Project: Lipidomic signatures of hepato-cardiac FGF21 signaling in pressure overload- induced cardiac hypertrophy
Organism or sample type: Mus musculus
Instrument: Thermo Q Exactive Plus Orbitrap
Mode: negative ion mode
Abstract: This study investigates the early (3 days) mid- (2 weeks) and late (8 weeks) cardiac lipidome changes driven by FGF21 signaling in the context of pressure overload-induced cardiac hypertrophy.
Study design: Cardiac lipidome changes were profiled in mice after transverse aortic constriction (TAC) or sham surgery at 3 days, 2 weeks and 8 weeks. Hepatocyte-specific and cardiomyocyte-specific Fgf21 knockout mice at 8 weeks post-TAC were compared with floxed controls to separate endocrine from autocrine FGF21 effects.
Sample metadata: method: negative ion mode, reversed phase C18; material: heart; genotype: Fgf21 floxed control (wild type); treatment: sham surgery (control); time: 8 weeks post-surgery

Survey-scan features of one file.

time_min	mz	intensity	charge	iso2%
2.79	196.878	7.1e4	-	-
2.79	309.175	6.4e4	-	-
2.82	200.851	3.8e5	-	-
2.82	240.911	3.7e5	-	-
2.82	161.893	3.7e5	-	-
2.82	161.912	2.9e5	-	-
2.82	184.863	2.9e5	-	-
2.82	183.916	2.2e5	-	-
2.82	325.181	1.9e5	-	-
2.82	227.907	1.7e5	-	-
2.82	195.854	1.3e5	-	-
2.82	158.889	1.0e5	-	-
2.82	160.888	8.7e4	-	-
2.82	168.835	8.0e4	-	-
2.82	214.859	7.4e4	-	-
2.82	163.889	7.2e4	-	-
2.82	199.864	7.0e4	-	-
2.82	201.849	6.7e4	-	-
2.82	279.164	6.3e4	-	-
2.84	202.857	2.0e5	-	-
2.85	230.988	6.0e4	-	-
2.93	210.848	8.9e4	-	-
2.95	906.552	1.2e5	1	-
2.98	176.858	6.3e4	-	-
3.02	492.347	3.7e5	1	-
3.02	942.573	1.8e5	1	-
3.02	178.858	1.6e5	-	-
3.07	818.499	1.1e5	-	-
3.08	187.888	3.7e5	-	-
3.08	854.520	3.1e5	1	15
3.08	171.884	2.9e5	-	-
3.10	210.848	9.2e4	-	-
3.10	494.362	7.2e4	-	-
3.10	297.147	7.0e4	-	-
3.11	839.488	2.6e5	1	-
3.12	176.858	6.4e4	-	-
3.14	164.894	3.3e5	-	-
3.14	330.858	2.9e5	-	-
3.17	178.858	1.6e5	-	-
3.17	192.855	8.3e4	-	-
3.19	815.488	2.1e5	1	-
3.21	187.888	3.8e5	-	-
3.21	210.848	6.7e4	-	-
3.26	366.807	7.0e4	-	-
3.27	161.884	4.0e5	-	-
3.27	838.525	1.1e5	-	-
3.27	173.881	9.7e4	-	-
3.29	330.858	3.0e5	-	-
3.29	219.875	1.7e5	-	-
3.29	210.848	7.5e4	-	-
3.29	425.307	7.5e4	-	-
3.29	176.858	7.2e4	-	-
3.30	164.894	3.9e5	-	-
3.30	190.858	1.3e5	-	-
3.30	222.874	7.9e4	-	-
3.32	178.977	1.1e5	-	-
3.32	245.903	7.1e4	-	-
3.34	791.488	1.8e5	1	-
3.34	839.529	6.7e4	-	-
3.37	834.552	2.0e5	-	-
3.39	624.425	3.1e5	1	-
3.39	884.558	1.4e5	-	-
3.40	650.441	6.7e4	-	-
3.42	218.877	1.3e5	-	-
3.42	835.555	1.2e5	-	-
3.44	206.972	1.4e5	-	-
3.44	178.858	1.3e5	-	-
3.45	407.248	2.9e5	-	-
3.45	767.488	1.6e5	1	-
3.45	860.567	7.0e4	1	-
3.45	908.568	6.6e4	-	-
3.47	210.848	9.4e4	-	-
3.48	858.552	1.3e5	1	-
3.49	218.877	1.3e5	-	-
3.53	821.518	1.6e5	-	-
3.55	177.859	1.6e5	-	-
3.55	205.877	1.3e5	-	-
3.55	337.030	6.2e4	-	-
3.56	180.859	2.7e5	-	-
3.56	174.860	1.7e5	-	-
3.56	301.866	9.5e4	-	-
3.56	245.004	6.2e4	-	-
3.57	158.081	3.7e5	-	-
3.57	247.892	1.9e5	-	-
3.57	854.520	1.1e5	1	-
3.58	176.858	8.1e4	-	-
3.59	633.438	8.4e4	-	-
3.60	179.859	1.1e5	-	-
3.60	401.006	6.5e4	-	-
3.60	246.895	6.5e4	-	-
3.62	334.856	4.2e5	-	-
3.62	333.857	4.0e5	-	-
3.62	330.858	3.2e5	1	-
3.62	171.884	3.0e5	-	-
3.62	182.861	1.3e5	-	-
3.62	762.601	1.1e5	-	-
3.62	457.145	9.9e4	-	-
3.62	230.988	6.0e4	-	-
3.64	859.588	2.8e5	1	20
3.64	461.145	2.2e5	-	-
3.64	341.885	1.8e5	-	-
3.64	458.145	1.6e5	-	-
3.64	459.144	1.5e5	-	-
3.64	460.146	1.4e5	-	-
3.64	455.146	1.4e5	-	-
3.64	302.865	9.6e4	-	-
3.64	615.102	9.4e4	-	-
3.64	465.176	8.9e4	-	-
3.64	182.856	8.2e4	-	-
3.64	242.817	6.4e4	-	-
3.65	178.858	1.8e5	-	-
3.65	176.858	8.4e4	-	-
3.65	201.849	6.5e4	-	-
3.65	859.556	6.0e4	-	-
3.65	917.429	5.9e4	-	-
3.67	870.530	2.0e5	1	14
3.69	858.551	1.2e5	-	-
3.71	218.877	1.3e5	-	-
3.72	247.824	1.5e5	-	-
3.75	580.340	1.0e5	-	-
3.76	778.504	2.9e5	1	19
3.76	206.850	8.1e4	-	-
3.78	866.557	8.8e4	-	-
3.82	883.555	8.5e4	-	-
3.83	178.858	1.6e5	-	-
3.84	210.848	8.6e4	-	-
3.85	209.849	9.8e4	-	-
3.85	805.523	8.6e4	-	-
3.85	662.465	6.3e4	-	-
3.86	867.519	3.1e5	1	14
3.86	204.878	1.3e5	-	-
3.86	782.478	1.2e5	1	-
3.87	843.519	2.3e5	1	-
3.89	854.499	1.6e5	1	-
3.89	304.866	1.2e5	-	-
3.89	241.825	8.0e4	-	-
3.89	179.856	7.4e4	-	-
3.90	206.878	8.4e4	-	-
3.90	176.858	8.2e4	-	-
3.91	905.520	8.7e4	-	-
3.91	242.829	6.0e4	-	-
3.92	819.519	2.9e5	-	-
3.92	335.857	2.5e5	-	-
3.93	804.520	1.8e5	-	-
3.93	564.345	1.0e5	-	-
3.93	346.178	9.6e4	-	-
3.96	764.467	8.9e4	-	-
3.96	794.498	6.5e4	-	-
3.97	880.515	2.9e5	-	-
4.01	298.867	8.3e4	-	-
4.02	846.530	4.1e5	1	15
4.02	330.858	3.0e5	-	-
4.02	218.877	1.3e5	-	-
4.03	201.879	1.1e5	-	-
4.05	332.856	2.2e5	-	-
4.05	176.858	7.6e4	-	-
4.05	203.877	6.9e4	-	-
4.06	822.531	1.2e5	1	-
4.06	780.521	7.7e4	-	-
4.07	243.815	6.5e4	-	-
4.10	830.499	1.4e5	1	-
4.11	164.894	3.8e5	-	-
4.11	796.515	6.3e4	-	-
4.13	207.878	1.8e5	-	-
4.14	881.520	3.3e5	1	14
4.14	855.504	1.1e5	-	-
4.14	869.535	1.0e5	1	-
4.15	209.880	8.7e4	-	-
4.15	210.848	6.8e4	-	-
4.16	218.877	1.1e5	-	-
4.17	817.504	1.6e5	1	-
4.17	793.504	8.4e4	1	-
4.17	176.858	7.3e4	-	-
4.20	856.514	8.3e4	-	-
4.20	862.583	8.0e4	1	-
4.20	986.524	6.4e4	-	-
4.22	795.520	1.5e5	1	-
4.22	889.537	7.2e4	-	-
4.23	758.478	1.0e5	1	-
4.24	376.836	1.0e5	-	-
4.24	717.472	8.8e4	-	-
4.26	882.552	9.9e4	1	-
4.33	761.546	7.0e4	-	-
4.35	178.858	1.4e5	-	-
4.36	652.457	2.4e5	1	-
4.36	886.583	1.2e5	1	-
4.38	293.180	6.5e4	-	-
4.39	166.086	8.1e4	-	-
4.39	183.855	6.7e4	-	-
4.40	1071.492	6.0e4	1	-
4.41	212.910	1.2e5	-	-
4.41	933.423	9.8e4	1	-
4.41	884.419	7.3e4	-	-
4.41	218.129	6.0e4	-	-
4.41	939.552	5.9e4	1	-
4.43	798.530	2.8e5	1	14
4.43	860.546	1.6e5	1	-
4.43	176.858	8.9e4	-	-
4.43	315.008	6.0e4	-	-
4.44	215.009	2.1e5	-	-
